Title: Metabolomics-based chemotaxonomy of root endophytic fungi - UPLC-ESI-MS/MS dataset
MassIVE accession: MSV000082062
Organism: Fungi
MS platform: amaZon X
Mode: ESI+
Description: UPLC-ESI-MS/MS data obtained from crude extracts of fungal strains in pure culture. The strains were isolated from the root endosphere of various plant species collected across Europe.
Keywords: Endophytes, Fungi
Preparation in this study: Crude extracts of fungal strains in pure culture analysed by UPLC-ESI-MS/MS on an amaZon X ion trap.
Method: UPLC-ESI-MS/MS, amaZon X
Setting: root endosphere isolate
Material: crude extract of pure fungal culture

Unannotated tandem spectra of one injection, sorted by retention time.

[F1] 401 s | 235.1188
BEGIN PEAKS
* 139.0708 = 29
* 145.1183 = 21
* 159.0787 = 22
* 173.1269 = 66
* 175.0791 = 96
* 189.1008 = 68
* 191.1119 = 31
* 201.0351 = 54
* 205.0801 = 66
* 217.1342 = 100
END PEAKS

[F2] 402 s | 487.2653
BEGIN PEAKS
* 203.0918 = 31
* 223.0396 = 38
* 263.0215 = 10
* 265.0694 = 50
* 425.1402 = 11
* 441.1491 = 30
* 442.1269 = 10
* 443.1572 = 32
* 469.0993 = 100
* 470.0778 = 27
END PEAKS

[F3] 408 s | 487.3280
BEGIN PEAKS
* 223.0717 = 15
* 233.0504 = 14
* 264.9991 = 17
* 273.0795 = 20
* 441.1734 = 16
* 443.1244 = 14
* 451.1123 = 20
* 468.1840 = 28
* 469.1434 = 100
* 470.1688 = 44
END PEAKS

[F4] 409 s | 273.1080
BEGIN PEAKS
* 151.1006 = 32
* 178.9906 = 52
* 189.1468 = 29
* 197.0757 = 41
* 203.0843 = 35
* 227.0753 = 100
* 244.1151 = 33
* 252.0218 = 41
* 253.0402 = 91
* 253.9984 = 33
END PEAKS

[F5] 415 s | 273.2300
BEGIN PEAKS
* 173.1350 = 68
* 185.1014 = 100
* 197.1488 = 93
* 200.0849 = 54
* 207.0129 = 61
* 227.0402 = 96
* 227.9606 = 48
* 241.0390 = 47
* 253.1885 = 82
* 256.1071 = 49
END PEAKS

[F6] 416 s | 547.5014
BEGIN PEAKS
* 232.9299 = 7
* 292.9727 = 8
* 359.9936 = 26
* 362.0051 = 12
* 420.0183 = 100
* 420.9923 = 22
* 422.0211 = 48
* 460.0464 = 11
* 529.2006 = 11
* 530.1693 = 6
END PEAKS

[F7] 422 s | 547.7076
BEGIN PEAKS
* 232.9520 = 7
* 234.9441 = 6
* 292.9741 = 6
* 359.9518 = 19
* 362.0206 = 7
* 420.0070 = 100
* 421.0064 = 15
* 422.0083 = 42
* 460.0765 = 9
* 462.0146 = 5
END PEAKS

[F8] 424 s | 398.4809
BEGIN PEAKS
* 187.1176 = 9
* 213.1155 = 27
* 229.0939 = 99
* 230.1011 = 22
* 337.1622 = 8
* 355.1400 = 15
* 361.1549 = 8
* 365.1145 = 9
* 379.1597 = 100
* 380.1869 = 23
END PEAKS

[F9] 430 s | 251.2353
BEGIN PEAKS
* 111.0956 = 14
* 133.1137 = 10
* 141.0540 = 100
* 147.0582 = 13
* 157.1566 = 13
* 175.0945 = 38
* 177.0725 = 56
* 189.0948 = 18
* 219.0303 = 17
* 233.1492 = 7
END PEAKS

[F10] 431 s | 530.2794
BEGIN PEAKS
* 324.0836 = 13
* 352.1075 = 4
* 440.2318 = 6
* 441.1218 = 3
* 442.1320 = 100
* 443.1168 = 28
* 454.1601 = 3
END PEAKS

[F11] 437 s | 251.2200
BEGIN PEAKS
* 111.1183 = 15
* 141.0221 = 78
* 175.1050 = 26
* 177.0690 = 51
* 181.1061 = 100
* 191.0365 = 15
* 205.0787 = 14
* 209.0913 = 22
* 219.0571 = 16
* 233.0421 = 30
END PEAKS

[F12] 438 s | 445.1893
BEGIN PEAKS
* 181.0347 = 21
* 182.0453 = 6
* 223.0665 = 100
* 224.0203 = 12
* 403.1138 = 11
* 409.0997 = 4
* 426.2130 = 4
* 427.1500 = 16
* 428.1543 = 4
END PEAKS

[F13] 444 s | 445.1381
BEGIN PEAKS
* 181.1100 = 9
* 223.1169 = 27
* 269.1412 = 13
* 407.2607 = 35
* 408.2039 = 14
* 409.2017 = 11
* 425.2327 = 100
* 426.2069 = 31
* 427.2179 = 25
* 428.2550 = 8
END PEAKS

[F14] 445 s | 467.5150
BEGIN PEAKS
* 244.9988 = 72
* 246.0460 = 18
* 247.0631 = 26
* 421.1410 = 18
* 423.1297 = 18
* 439.1477 = 18
* 448.2288 = 30
* 449.1875 = 100
* 450.3023 = 31
* 451.1757 = 67
END PEAKS

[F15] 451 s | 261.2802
BEGIN PEAKS
* 137.1156 = 17
* 171.1473 = 15
* 179.0840 = 14
* 199.1897 = 51
* 201.1001 = 28
* 203.0530 = 18
* 221.8676 = 31
* 228.0842 = 14
* 242.8602 = 43
* 243.1367 = 100
END PEAKS

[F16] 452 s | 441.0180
BEGIN PEAKS
* 283.1227 = 11
* 285.1649 = 23
* 327.1969 = 17
* 387.2610 = 21
* 393.2465 = 24
* 405.2336 = 37
* 421.2200 = 51
* 422.2495 = 22
* 423.2449 = 100
* 424.2401 = 31
END PEAKS

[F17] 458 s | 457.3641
BEGIN PEAKS
* 235.0760 = 99
* 247.1014 = 18
* 248.1162 = 15
* 410.2982 = 16
* 411.1906 = 13
* 415.1630 = 35
* 421.2783 = 22
* 438.2234 = 39
* 439.1772 = 100
* 440.2209 = 28
END PEAKS

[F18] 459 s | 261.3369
BEGIN PEAKS
* 135.9906 = 28
* 189.1259 = 67
* 199.1157 = 38
* 201.0789 = 32
* 215.0487 = 35
* 216.0262 = 57
* 231.1134 = 36
* 241.1721 = 100
* 242.1209 = 59
* 243.0662 = 31
END PEAKS

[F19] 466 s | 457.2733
BEGIN PEAKS
* 179.1098 = 9
* 235.1244 = 57
* 297.1485 = 8
* 341.0583 = 9
* 381.2018 = 8
* 421.2508 = 29
* 437.2004 = 20
* 438.2123 = 24
* 439.2087 = 100
* 440.2052 = 19
END PEAKS

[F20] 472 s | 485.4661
BEGIN PEAKS
* 235.0855 = 18
* 251.0621 = 4
* 265.1021 = 4
* 439.1794 = 3
* 466.2641 = 10
* 467.1823 = 100
* 468.1971 = 38
* 469.2122 = 10
END PEAKS

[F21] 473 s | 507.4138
BEGIN PEAKS
* 257.0653 = 18
* 273.0753 = 100
* 287.0958 = 17
* 409.2713 = 33
* 410.2281 = 16
* 463.2102 = 15
* 488.1460 = 21
* 489.2012 = 46
* 490.1974 = 21
* 491.1909 = 20
END PEAKS

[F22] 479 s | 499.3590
BEGIN PEAKS
* 189.1548 = 4
* 203.1296 = 10
* 235.0981 = 100
* 236.1104 = 17
* 247.0676 = 6
* 265.0311 = 10
* 453.1522 = 14
* 463.1753 = 4
* 481.1435 = 26
* 482.1777 = 7
END PEAKS

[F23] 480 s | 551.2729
BEGIN PEAKS
* 177.1614 = 9
* 181.0526 = 16
* 197.0747 = 9
* 207.0896 = 10
* 223.0704 = 100
* 224.0407 = 44
* 251.1081 = 21
* 267.0352 = 46
* 285.0198 = 28
* 301.0782 = 10
END PEAKS

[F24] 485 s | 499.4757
BEGIN PEAKS
* 203.1091 = 11
* 207.0480 = 11
* 235.1355 = 63
* 275.1351 = 10
* 285.0961 = 11
* 409.2242 = 12
* 453.1906 = 100
* 454.1944 = 27
* 481.1629 = 85
* 482.1376 = 18
END PEAKS

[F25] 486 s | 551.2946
BEGIN PEAKS
* 181.0438 = 26
* 195.0428 = 13
* 197.0093 = 16
* 207.0632 = 11
* 223.0545 = 100
* 224.0562 = 62
* 250.1042 = 12
* 251.1059 = 35
* 267.0932 = 39
* 285.0532 = 18
END PEAKS

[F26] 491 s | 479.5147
BEGIN PEAKS
* 203.0627 = 100
* 245.0261 = 41
* 246.0005 = 82
* 247.0643 = 42
* 257.0743 = 61
* 258.0779 = 10
* 377.1646 = 9
* 435.1693 = 71
* 436.2012 = 14
* 463.2133 = 57
END PEAKS

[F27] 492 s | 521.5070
BEGIN PEAKS
* 257.0808 = 30
* 287.0488 = 100
* 288.0538 = 12
* 477.1561 = 83
* 478.1346 = 23
* 479.1005 = 10
* 502.1956 = 8
* 503.1453 = 15
* 504.1968 = 9
* 505.1743 = 10
END PEAKS

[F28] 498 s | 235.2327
BEGIN PEAKS
* 147.1053 = 28
* 159.1162 = 75
* 175.1237 = 46
* 176.0946 = 33
* 185.1061 = 27
* 189.0974 = 65
* 191.1115 = 100
* 203.0736 = 74
* 207.1350 = 27
* 217.0549 = 17
END PEAKS

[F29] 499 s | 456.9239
BEGIN PEAKS
* 233.1356 = 16
* 235.0910 = 44
* 247.0776 = 14
* 271.1234 = 25
* 409.2371 = 100
* 410.2167 = 27
* 413.1476 = 18
* 415.1617 = 55
* 439.1750 = 79
* 440.1228 = 15
END PEAKS

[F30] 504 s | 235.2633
BEGIN PEAKS
* 147.1199 = 21
* 159.1212 = 100
* 175.1060 = 42
* 176.1033 = 29
* 185.0838 = 24
* 189.1316 = 54
* 191.1284 = 96
* 203.0652 = 59
* 207.1084 = 25
* 217.1219 = 20
END PEAKS

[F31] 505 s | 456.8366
BEGIN PEAKS
* 223.1129 = 16
* 233.1195 = 16
* 235.1061 = 100
* 409.2222 = 26
* 413.1913 = 19
* 415.2043 = 13
* 421.2240 = 42
* 437.2307 = 19
* 439.1783 = 68
* 440.2310 = 16
END PEAKS

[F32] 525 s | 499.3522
BEGIN PEAKS
* 203.0997 = 20
* 233.1044 = 13
* 235.1014 = 100
* 236.1254 = 17
* 265.0569 = 21
* 453.2239 = 8
* 455.1855 = 8
* 463.2491 = 9
* 481.1801 = 53
* 482.2095 = 18
END PEAKS

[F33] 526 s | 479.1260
BEGIN PEAKS
* 245.0177 = 40
* 246.0342 = 7
* 257.0618 = 100
* 258.1017 = 14
* 354.0953 = 5
* 435.1416 = 5
* 460.3698 = 6
* 461.2097 = 7
* 462.2820 = 9
* 463.1964 = 5
END PEAKS

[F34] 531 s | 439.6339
BEGIN PEAKS
* 283.1476 = 58
* 284.1658 = 18
* 285.2001 = 37
* 295.1489 = 14
* 393.2364 = 24
* 394.2419 = 11
* 403.1991 = 24
* 421.2513 = 100
* 422.2809 = 26
* 423.2599 = 16
END PEAKS

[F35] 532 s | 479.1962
BEGIN PEAKS
* 245.0533 = 39
* 246.0891 = 10
* 257.0768 = 100
* 258.0807 = 15
* 435.1919 = 15
* 459.2491 = 19
* 460.3964 = 12
* 461.2222 = 56
* 462.2582 = 24
* 463.2037 = 24
END PEAKS

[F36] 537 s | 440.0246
BEGIN PEAKS
* 281.1434 = 9
* 283.1156 = 25
* 285.1720 = 26
* 311.2073 = 10
* 381.2649 = 11
* 393.2556 = 21
* 403.1819 = 18
* 421.2456 = 100
* 422.2228 = 28
* 423.2565 = 38
END PEAKS

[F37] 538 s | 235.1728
BEGIN PEAKS
* 147.0853 = 31
* 157.1213 = 24
* 159.1128 = 100
* 175.0966 = 54
* 176.0704 = 34
* 185.0648 = 43
* 189.1132 = 66
* 191.1231 = 63
* 203.0436 = 49
* 207.1293 = 25
END PEAKS

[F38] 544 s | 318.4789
BEGIN PEAKS
* 265.2355 = 8
* 270.2301 = 6
* 282.2894 = 45
* 283.2433 = 10
* 300.2562 = 100
* 301.2692 = 19
END PEAKS

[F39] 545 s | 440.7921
BEGIN PEAKS
* 283.1309 = 8
* 377.2753 = 9
* 393.1607 = 12
* 395.2541 = 35
* 405.1937 = 19
* 411.2336 = 12
* 421.2387 = 54
* 422.2379 = 22
* 423.2394 = 100
* 424.2830 = 23
END PEAKS

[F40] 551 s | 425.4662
BEGIN PEAKS
* 245.1185 = 27
* 283.1471 = 31
* 285.1823 = 66
* 313.1703 = 51
* 327.1761 = 33
* 367.2426 = 52
* 389.2472 = 64
* 395.2455 = 75
* 407.2444 = 100
* 408.2209 = 31
END PEAKS

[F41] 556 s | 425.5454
BEGIN PEAKS
* 191.0522 = 22
* 245.1279 = 28
* 285.1213 = 67
* 313.1605 = 53
* 327.1938 = 40
* 367.2710 = 49
* 389.1925 = 21
* 395.2466 = 100
* 396.2530 = 27
* 407.2702 = 94
END PEAKS

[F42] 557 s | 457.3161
BEGIN PEAKS
* 159.1257 = 4
* 175.0772 = 5
* 189.0837 = 5
* 203.0768 = 8
* 207.1113 = 14
* 217.0871 = 8
* 223.0570 = 4
* 235.0743 = 100
* 236.1276 = 13
* 439.2123 = 4
END PEAKS

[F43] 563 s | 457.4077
BEGIN PEAKS
* 147.0749 = 9
* 175.0809 = 12
* 203.0681 = 13
* 235.1171 = 98
* 413.1761 = 37
* 420.3265 = 9
* 421.2621 = 14
* 438.2620 = 50
* 439.2341 = 100
* 440.2400 = 21
END PEAKS

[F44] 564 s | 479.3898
BEGIN PEAKS
* 203.0383 = 21
* 245.0560 = 100
* 246.0671 = 32
* 257.0512 = 12
* 434.2119 = 66
* 435.2140 = 44
* 460.2467 = 14
* 461.2453 = 21
* 462.2702 = 22
* 463.1897 = 12
END PEAKS

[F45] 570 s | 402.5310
BEGIN PEAKS
* 128.0892 = 23
* 146.1152 = 100
* 251.9281 = 22
* 264.2634 = 31
* 290.9913 = 36
* 300.2229 = 56
* 343.0948 = 40
* 366.3206 = 35
* 383.2422 = 46
* 384.2653 = 43
END PEAKS

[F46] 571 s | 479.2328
BEGIN PEAKS
* 245.0198 = 30
* 257.0393 = 16
* 433.1782 = 26
* 435.1766 = 15
* 441.2226 = 11
* 459.3131 = 100
* 460.3153 = 32
* 461.1738 = 17
* 462.2336 = 9
* 463.2300 = 8
END PEAKS

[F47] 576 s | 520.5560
BEGIN PEAKS
* 184.0647 = 100
* 185.0597 = 6
* 502.2953 = 84
* 503.2708 = 22
* 504.3297 = 4
END PEAKS

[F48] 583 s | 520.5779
BEGIN PEAKS
* 184.0126 = 100
* 185.0474 = 6
* 501.2755 = 3
* 502.2771 = 76
* 503.2694 = 16
END PEAKS

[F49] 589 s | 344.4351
BEGIN PEAKS
* 265.1972 = 4
* 282.2589 = 62
* 283.1432 = 6
* 283.3213 = 5
* 300.2189 = 100
* 301.2744 = 17
* 308.2100 = 7
* 309.3217 = 3
* 326.3062 = 51
* 342.3628 = 6
END PEAKS

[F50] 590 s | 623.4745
BEGIN PEAKS
* 423.1964 = 34
* 456.3695 = 36
* 495.1725 = 32
* 551.1663 = 78
* 569.1841 = 39
* 593.2972 = 32
* 604.3491 = 73
* 605.2094 = 100
* 606.3232 = 78
* 607.3654 = 36
END PEAKS

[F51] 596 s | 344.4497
BEGIN PEAKS
* 186.1823 = 93
* 187.1875 = 22
* 282.1869 = 27
* 297.2925 = 17
* 298.2156 = 18
* 300.2254 = 98
* 325.1952 = 52
* 326.2797 = 100
* 327.1534 = 21
* 342.4167 = 48
END PEAKS

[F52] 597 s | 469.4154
BEGIN PEAKS
* 212.0649 = 14
* 235.1170 = 100
* 236.1083 = 14
* 381.1893 = 38
* 393.2063 = 35
* 423.2076 = 16
* 425.2571 = 19
* 451.1980 = 39
* 452.3183 = 29
* 453.2204 = 20
END PEAKS

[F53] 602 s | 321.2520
BEGIN PEAKS
* 123.1069 = 16
* 179.1433 = 99
* 180.1227 = 10
* 205.1450 = 13
* 261.1938 = 17
* 265.1445 = 100
* 266.1411 = 16
* 275.1783 = 8
* 303.2162 = 72
* 304.2455 = 12
END PEAKS

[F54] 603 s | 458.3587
BEGIN PEAKS
* 202.1221 = 16
* 203.1663 = 23
* 235.1304 = 19
* 387.1727 = 17
* 421.2320 = 37
* 423.2962 = 20
* 438.3224 = 26
* 439.2526 = 100
* 440.2737 = 32
* 441.2504 = 57
END PEAKS

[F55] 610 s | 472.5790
BEGIN PEAKS
* 198.1312 = 24
* 216.1297 = 100
* 217.1227 = 17
* 282.2796 = 5
* 300.2364 = 10
* 436.3163 = 14
* 454.3582 = 50
* 455.3623 = 16
* 456.3933 = 4
END PEAKS

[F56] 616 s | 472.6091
BEGIN PEAKS
* 198.1432 = 29
* 216.1159 = 100
* 217.1305 = 14
* 300.2812 = 9
* 436.2912 = 6
* 437.1826 = 7
* 453.1969 = 23
* 454.3663 = 53
* 455.2323 = 44
* 456.1449 = 10
END PEAKS

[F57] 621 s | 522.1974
BEGIN PEAKS
* 184.0421 = 79
* 185.0178 = 5
* 212.1468 = 3
* 417.1837 = 12
* 418.2783 = 3
* 433.3004 = 59
* 434.2461 = 11
* 461.3271 = 7
* 504.2870 = 100
* 505.3253 = 20
END PEAKS

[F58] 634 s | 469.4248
BEGIN PEAKS
* 212.1301 = 27
* 225.1359 = 13
* 235.1227 = 100
* 236.1051 = 20
* 269.1132 = 13
* 283.1286 = 36
* 301.1467 = 49
* 302.1503 = 15
* 344.2264 = 16
* 425.2532 = 24
END PEAKS

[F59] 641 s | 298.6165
BEGIN PEAKS
* 113.1473 = 11
* 123.1068 = 26
* 141.0842 = 26
* 223.1467 = 12
* 256.9909 = 16
* 261.1920 = 28
* 267.2409 = 22
* 279.1414 = 100
* 279.9596 = 31
* 281.1154 = 11
END PEAKS

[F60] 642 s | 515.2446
BEGIN PEAKS
* 258.1083 = 11
* 325.2300 = 4
* 369.1710 = 7
* 469.1710 = 20
* 470.2283 = 6
* 480.3495 = 4
* 495.2555 = 12
* 496.3344 = 100
* 497.3307 = 30
* 498.3007 = 17
END PEAKS

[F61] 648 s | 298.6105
BEGIN PEAKS
* 121.0828 = 3
* 183.1616 = 4
* 243.1955 = 5
* 261.1880 = 22
* 262.2424 = 4
* 266.9593 = 3
* 279.2064 = 100
* 280.1863 = 14
* 281.2043 = 8
END PEAKS

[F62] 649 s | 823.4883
BEGIN PEAKS
* 245.0146 = 20
* 271.0972 = 42
* 289.0879 = 26
* 451.1638 = 100
* 452.1915 = 25
* 623.2238 = 24
* 774.4949 = 18
* 803.4476 = 29
* 804.3605 = 25
* 805.3641 = 18
END PEAKS

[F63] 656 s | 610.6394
BEGIN PEAKS
* 236.1683 = 4
* 480.3487 = 65
* 481.3908 = 24
* 498.3571 = 100
* 499.3188 = 28
END PEAKS

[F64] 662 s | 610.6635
BEGIN PEAKS
* 480.3630 = 28
* 481.3185 = 10
* 498.3438 = 100
* 499.3250 = 34
* 500.3734 = 4
END PEAKS

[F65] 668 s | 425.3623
BEGIN PEAKS
* 249.1764 = 12
* 283.1449 = 23
* 301.0996 = 14
* 337.1566 = 13
* 379.2312 = 13
* 389.2170 = 17
* 405.2063 = 35
* 406.2328 = 84
* 407.2461 = 100
* 408.2379 = 30
END PEAKS

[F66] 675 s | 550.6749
BEGIN PEAKS
* 236.0681 = 100
* 237.0701 = 11
* 238.0367 = 9
* 272.0946 = 6
* 294.0969 = 15
* 448.3434 = 7
* 504.3473 = 6
* 505.3194 = 3
* 532.2897 = 6
END PEAKS

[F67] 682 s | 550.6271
BEGIN PEAKS
* 235.0706 = 23
* 236.0425 = 100
* 237.0414 = 11
* 294.1156 = 10
* 489.3170 = 10
* 506.2444 = 11
* 531.3267 = 40
* 532.2646 = 12
* 533.2623 = 29
* 534.2291 = 30
END PEAKS

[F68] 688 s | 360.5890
BEGIN PEAKS
* 221.1781 = 4
* 222.1468 = 4
* 268.2848 = 100
* 269.3188 = 11
* 298.3344 = 4
* 313.2573 = 4
* 342.1799 = 8
* 342.3685 = 4
* 343.2335 = 5
* 347.7093 = 5
END PEAKS

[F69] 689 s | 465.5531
BEGIN PEAKS
* 207.0047 = 34
* 283.2042 = 64
* 317.0891 = 27
* 405.2825 = 63
* 411.1468 = 27
* 421.3031 = 45
* 430.4934 = 30
* 446.2170 = 48
* 447.3210 = 100
* 449.1485 = 28
END PEAKS

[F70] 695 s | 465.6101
BEGIN PEAKS
* 321.2208 = 100
* 340.1375 = 67
* 365.1586 = 42
* 405.2790 = 80
* 421.2641 = 46
* 423.1878 = 46
* 446.2763 = 50
* 447.3443 = 46
* 448.2284 = 59
* 449.2440 = 98
END PEAKS

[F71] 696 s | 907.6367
BEGIN PEAKS
* 449.2722 = 69
* 450.3314 = 17
* 451.2902 = 13
* 463.2343 = 40
* 464.2296 = 12
* 465.2693 = 30
* 467.3224 = 32
* 479.2532 = 100
* 480.2198 = 25
* 481.2527 = 32
END PEAKS

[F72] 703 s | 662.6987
BEGIN PEAKS
* 301.1191 = 24
* 336.1267 = 100
* 354.1374 = 14
* 449.2176 = 37
* 543.3378 = 17
* 549.2393 = 81
* 550.2321 = 24
* 643.3434 = 21
* 644.2761 = 21
* 645.2505 = 16
END PEAKS

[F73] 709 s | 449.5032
BEGIN PEAKS
* 267.0995 = 30
* 268.0385 = 34
* 281.1284 = 23
* 296.1316 = 61
* 322.9906 = 22
* 324.2263 = 25
* 413.1273 = 50
* 429.2094 = 19
* 431.3115 = 21
* 433.2186 = 100
END PEAKS

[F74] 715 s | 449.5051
BEGIN PEAKS
* 327.1117 = 29
* 335.2198 = 26
* 339.1413 = 35
* 350.9987 = 29
* 420.3252 = 34
* 429.2573 = 86
* 430.2122 = 100
* 431.3210 = 53
* 432.2409 = 57
* 433.2627 = 43
END PEAKS

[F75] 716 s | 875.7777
BEGIN PEAKS
* 449.2933 = 100
* 767.4243 = 38
* 768.4070 = 16
* 769.4163 = 33
* 837.3439 = 30
* 838.4111 = 15
* 839.3419 = 19
* 855.4062 = 68
* 856.4075 = 33
* 857.3664 = 30
END PEAKS

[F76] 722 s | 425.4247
BEGIN PEAKS
* 218.1782 = 16
* 222.1051 = 22
* 301.1303 = 15
* 389.2548 = 17
* 393.2207 = 100
* 394.1935 = 29
* 406.2458 = 17
* 407.2967 = 70
* 408.2935 = 20
* 409.2917 = 25
END PEAKS

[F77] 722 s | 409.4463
BEGIN PEAKS
* 171.0859 = 14
* 265.1298 = 19
* 267.1532 = 31
* 283.0973 = 15
* 285.1392 = 10
* 307.1770 = 10
* 321.1762 = 23
* 363.2574 = 11
* 391.2591 = 100
* 392.2751 = 21
END PEAKS

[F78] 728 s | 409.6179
BEGIN PEAKS
* 177.1564 = 14
* 265.1900 = 14
* 267.1519 = 25
* 285.1263 = 22
* 321.1537 = 21
* 325.2251 = 14
* 339.1874 = 26
* 351.2887 = 21
* 391.2449 = 100
* 392.2546 = 27
END PEAKS

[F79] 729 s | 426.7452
BEGIN PEAKS
* 170.0863 = 9
* 231.1572 = 4
* 283.1310 = 8
* 285.1401 = 13
* 380.2415 = 4
* 391.2363 = 10
* 407.2756 = 24
* 408.3137 = 10
* 409.2647 = 100
* 410.2502 = 8
END PEAKS

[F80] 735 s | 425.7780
BEGIN PEAKS
* 189.0715 = 11
* 231.1385 = 13
* 283.1895 = 7
* 301.1562 = 6
* 379.2827 = 7
* 389.2779 = 6
* 397.2467 = 8
* 407.2410 = 100
* 408.2347 = 27
* 409.2205 = 10
END PEAKS

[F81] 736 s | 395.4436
BEGIN PEAKS
* 251.1507 = 36
* 269.1636 = 38
* 293.1694 = 51
* 307.1296 = 27
* 311.1780 = 85
* 312.2247 = 20
* 325.2195 = 17
* 376.2490 = 16
* 377.2620 = 100
* 378.2773 = 19
END PEAKS

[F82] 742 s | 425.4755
BEGIN PEAKS
* 175.1399 = 7
* 231.0672 = 13
* 283.1344 = 6
* 301.1407 = 8
* 381.2779 = 6
* 397.2338 = 7
* 406.2245 = 25
* 407.2493 = 100
* 408.2471 = 36
* 409.3210 = 7
END PEAKS

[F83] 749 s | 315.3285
BEGIN PEAKS
* 109.1458 = 71
* 123.1406 = 29
* 137.1150 = 38
* 143.1111 = 23
* 173.0061 = 28
* 199.1707 = 32
* 231.1165 = 24
* 239.2251 = 31
* 257.1926 = 100
* 298.0835 = 27
END PEAKS

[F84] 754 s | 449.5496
BEGIN PEAKS
* 252.0531 = 29
* 324.1468 = 51
* 330.1471 = 32
* 335.1916 = 51
* 372.6782 = 45
* 374.3381 = 62
* 405.2883 = 100
* 419.2094 = 36
* 431.3078 = 56
* 432.3920 = 48
END PEAKS

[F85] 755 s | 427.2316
BEGIN PEAKS
* 285.1509 = 30
* 286.1455 = 5
* 339.2046 = 6
* 340.2545 = 3
* 391.2341 = 6
* 392.2615 = 3
* 407.2965 = 7
* 408.2809 = 15
* 409.2624 = 100
* 410.2794 = 26
END PEAKS

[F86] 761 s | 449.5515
BEGIN PEAKS
* 335.1859 = 12
* 387.0223 = 8
* 404.2095 = 10
* 404.4343 = 8
* 429.2545 = 42
* 429.6601 = 10
* 430.2426 = 34
* 431.2876 = 100
* 432.2452 = 40
* 433.2830 = 15
END PEAKS

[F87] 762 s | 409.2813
BEGIN PEAKS
* 227.1411 = 21
* 263.1661 = 19
* 265.1499 = 18
* 283.1738 = 26
* 285.1477 = 77
* 339.1692 = 26
* 351.2209 = 100
* 352.2153 = 23
* 391.2291 = 55
* 392.3037 = 22
END PEAKS

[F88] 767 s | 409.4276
BEGIN PEAKS
* 171.0968 = 21
* 211.1101 = 25
* 227.1529 = 30
* 229.1221 = 100
* 267.1362 = 37
* 283.1301 = 26
* 285.0942 = 27
* 339.2239 = 41
* 351.2216 = 26
* 391.2823 = 84
END PEAKS

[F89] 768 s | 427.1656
BEGIN PEAKS
* 205.0871 = 7
* 283.1555 = 15
* 285.1541 = 27
* 301.1995 = 9
* 391.2488 = 11
* 393.2385 = 10
* 407.2704 = 100
* 408.2480 = 41
* 409.2616 = 53
* 410.3074 = 10
END PEAKS

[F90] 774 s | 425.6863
BEGIN PEAKS
* 189.0657 = 7
* 231.1003 = 13
* 283.1638 = 8
* 285.1319 = 5
* 379.2666 = 8
* 394.3100 = 11
* 397.2818 = 13
* 407.2532 = 100
* 408.2451 = 25
* 409.2603 = 29
END PEAKS

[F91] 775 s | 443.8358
BEGIN PEAKS
* 285.1479 = 19
* 315.2078 = 18
* 396.1947 = 17
* 407.2415 = 30
* 409.2700 = 100
* 410.3242 = 22
* 424.2919 = 59
* 425.2671 = 80
* 426.2920 = 29
* 427.3063 = 65
END PEAKS

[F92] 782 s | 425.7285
BEGIN PEAKS
* 265.1131 = 18
* 283.1816 = 55
* 301.1109 = 24
* 379.2832 = 16
* 393.2133 = 16
* 397.2523 = 18
* 406.3051 = 21
* 407.2470 = 100
* 408.2768 = 74
* 409.2545 = 67
END PEAKS

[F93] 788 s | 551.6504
BEGIN PEAKS
* 255.1444 = 10
* 273.0854 = 100
* 274.0895 = 19
* 333.2099 = 6
* 479.3270 = 8
* 531.2943 = 11
* 532.3670 = 7
* 533.2483 = 9
* 534.3188 = 7
* 535.3097 = 8
END PEAKS

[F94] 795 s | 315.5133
BEGIN PEAKS
* 133.0198 = 60
* 145.1598 = 77
* 157.0792 = 76
* 159.0831 = 87
* 170.9927 = 100
* 173.0486 = 49
* 185.1572 = 93
* 187.1322 = 44
* 199.0190 = 81
* 296.2515 = 49
END PEAKS

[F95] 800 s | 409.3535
BEGIN PEAKS
* 255.1032 = 67
* 265.1208 = 59
* 267.1360 = 98
* 268.1604 = 51
* 283.1784 = 90
* 284.1489 = 45
* 285.0780 = 53
* 365.3045 = 76
* 366.2482 = 85
* 391.2634 = 100
END PEAKS

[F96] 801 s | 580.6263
BEGIN PEAKS
* 264.1737 = 14
* 282.2602 = 18
* 300.2681 = 53
* 301.3408 = 9
* 544.3876 = 8
* 561.3567 = 11
* 562.5128 = 100
* 563.4261 = 36
* 563.6083 = 9
* 564.4785 = 19
END PEAKS

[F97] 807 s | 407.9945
BEGIN PEAKS
* 191.1025 = 19
* 227.1095 = 18
* 267.1442 = 23
* 281.1121 = 17
* 283.1234 = 26
* 285.1463 = 32
* 351.2419 = 100
* 381.2996 = 17
* 389.2146 = 25
* 391.2851 = 39
END PEAKS

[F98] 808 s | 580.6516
BEGIN PEAKS
* 261.1365 = 22
* 284.2494 = 5
* 300.2718 = 5
* 343.1186 = 6
* 433.3585 = 6
* 449.2661 = 5
* 463.2643 = 4
* 562.4949 = 100
* 563.4489 = 33
* 564.4623 = 15
END PEAKS

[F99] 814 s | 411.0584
BEGIN PEAKS
* 267.1656 = 38
* 269.2077 = 51
* 283.1156 = 21
* 284.1699 = 28
* 285.1935 = 46
* 309.2039 = 25
* 353.2281 = 100
* 354.2366 = 33
* 391.2454 = 41
* 393.2936 = 64
END PEAKS

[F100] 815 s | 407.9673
BEGIN PEAKS
* 173.1195 = 16
* 199.1423 = 16
* 225.0978 = 31
* 239.0598 = 19
* 247.1017 = 21
* 265.1451 = 19
* 319.1821 = 24
* 371.2429 = 36
* 389.2328 = 100
* 390.2666 = 29
END PEAKS

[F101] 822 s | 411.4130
BEGIN PEAKS
* 161.1175 = 5
* 191.1411 = 6
* 229.1935 = 5
* 269.1419 = 28
* 285.1122 = 8
* 309.1840 = 5
* 341.2329 = 10
* 353.2249 = 100
* 354.2111 = 25
* 393.3141 = 8
END PEAKS

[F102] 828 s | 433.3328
BEGIN PEAKS
* 191.0480 = 6
* 315.3315 = 6
* 369.3030 = 5
* 373.1864 = 5
* 391.2312 = 10
* 395.3522 = 28
* 399.3166 = 6
* 413.3283 = 100
* 414.3725 = 42
* 415.3801 = 12
END PEAKS

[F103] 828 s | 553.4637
BEGIN PEAKS
* 273.0856 = 100
* 274.1060 = 14
* 283.1747 = 21
* 313.2522 = 10
* 507.3264 = 90
* 508.3477 = 40
* 509.3070 = 10
* 534.4169 = 12
* 535.3435 = 10
* 537.2990 = 7
END PEAKS

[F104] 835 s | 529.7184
BEGIN PEAKS
* 233.1094 = 21
* 251.0389 = 100
* 343.1936 = 16
* 360.2909 = 15
* 411.2362 = 14
* 485.1892 = 26
* 510.3610 = 23
* 511.3255 = 27
* 512.3943 = 22
* 513.3060 = 38
END PEAKS

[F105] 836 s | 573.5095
BEGIN PEAKS
* 277.1443 = 32
* 433.2259 = 35
* 455.2992 = 34
* 529.2761 = 37
* 538.4517 = 53
* 553.3065 = 30
* 554.3186 = 75
* 555.4100 = 74
* 556.4542 = 100
* 557.2747 = 37
END PEAKS

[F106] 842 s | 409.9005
BEGIN PEAKS
* 133.1453 = 10
* 189.0707 = 15
* 217.0569 = 8
* 229.0890 = 9
* 267.1283 = 9
* 283.1717 = 20
* 285.1294 = 100
* 286.1410 = 20
* 339.1837 = 32
* 391.2639 = 13
END PEAKS

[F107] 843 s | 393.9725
BEGIN PEAKS
* 173.0782 = 15
* 251.1444 = 15
* 267.1422 = 21
* 268.1238 = 100
* 269.1344 = 46
* 305.1462 = 10
* 335.2039 = 16
* 375.2766 = 41
* 376.2419 = 13
* 377.2425 = 17
END PEAKS

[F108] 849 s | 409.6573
BEGIN PEAKS
* 189.0909 = 15
* 267.1634 = 21
* 283.0757 = 27
* 284.1157 = 15
* 285.1435 = 100
* 286.1473 = 22
* 339.1868 = 27
* 353.1637 = 13
* 391.2772 = 32
* 392.3326 = 21
END PEAKS

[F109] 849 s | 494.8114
BEGIN PEAKS
* 268.2778 = 7
* 270.3238 = 100
* 271.2854 = 24
* 298.3330 = 11
* 354.0951 = 5
* 393.2207 = 6
* 437.2989 = 5
* 449.3248 = 5
* 476.3805 = 6
* 478.2695 = 6
END PEAKS

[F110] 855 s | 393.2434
BEGIN PEAKS
* 113.1178 = 20
* 149.0217 = 100
* 150.0119 = 22
* 166.9971 = 27
* 260.1611 = 13
* 268.0597 = 16
* 278.7496 = 14
* 279.0517 = 33
* 279.9427 = 12
* 281.1396 = 40
END PEAKS

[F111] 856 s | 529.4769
BEGIN PEAKS
* 273.0698 = 100
* 274.1494 = 32
* 411.2315 = 9
* 470.4595 = 7
* 471.2223 = 7
* 487.4051 = 7
* 511.3250 = 7
* 512.3589 = 11
* 513.2689 = 7
* 519.9830 = 13
END PEAKS

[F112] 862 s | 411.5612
BEGIN PEAKS
* 173.1348 = 4
* 259.2416 = 5
* 267.1404 = 11
* 268.1593 = 14
* 269.1796 = 19
* 309.2256 = 9
* 335.2640 = 9
* 375.2682 = 7
* 393.2664 = 100
* 394.2820 = 28
END PEAKS

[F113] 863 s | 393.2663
BEGIN PEAKS
* 149.0349 = 19
* 211.0834 = 9
* 267.1271 = 25
* 268.1347 = 100
* 269.1702 = 37
* 279.1006 = 15
* 283.1987 = 9
* 309.2040 = 14
* 335.2220 = 26
* 375.2638 = 13
END PEAKS

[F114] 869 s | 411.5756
BEGIN PEAKS
* 267.1340 = 7
* 268.1587 = 9
* 269.1438 = 17
* 295.2333 = 6
* 309.1870 = 7
* 335.2429 = 7
* 353.1868 = 5
* 375.2412 = 7
* 393.2783 = 100
* 394.2613 = 27
END PEAKS

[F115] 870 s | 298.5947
BEGIN PEAKS
* 137.0529 = 86
* 142.0503 = 50
* 180.1777 = 47
* 187.0218 = 93
* 224.0282 = 100
* 237.0529 = 36
* 251.2060 = 95
* 251.8344 = 81
* 264.1469 = 53
* 281.0224 = 56
END PEAKS

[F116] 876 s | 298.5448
BEGIN PEAKS
* 180.0844 = 43
* 183.0743 = 41
* 186.2093 = 41
* 215.0838 = 37
* 236.8973 = 59
* 253.1468 = 78
* 256.2406 = 37
* 268.3026 = 100
* 279.1180 = 32
* 296.1464 = 61
END PEAKS

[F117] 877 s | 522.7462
BEGIN PEAKS
* 233.0486 = 23
* 251.0916 = 100
* 252.1214 = 22
* 270.3102 = 26
* 297.1372 = 12
* 298.3447 = 31
* 360.2448 = 20
* 465.3495 = 18
* 503.3091 = 30
* 504.3620 = 15
END PEAKS

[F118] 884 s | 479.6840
BEGIN PEAKS
* 197.1009 = 100
* 239.0028 = 22
* 323.0926 = 19
* 402.1891 = 19
* 419.2180 = 22
* 435.4200 = 27
* 460.3242 = 24
* 461.2592 = 67
* 462.0219 = 20
* 463.2170 = 25
END PEAKS
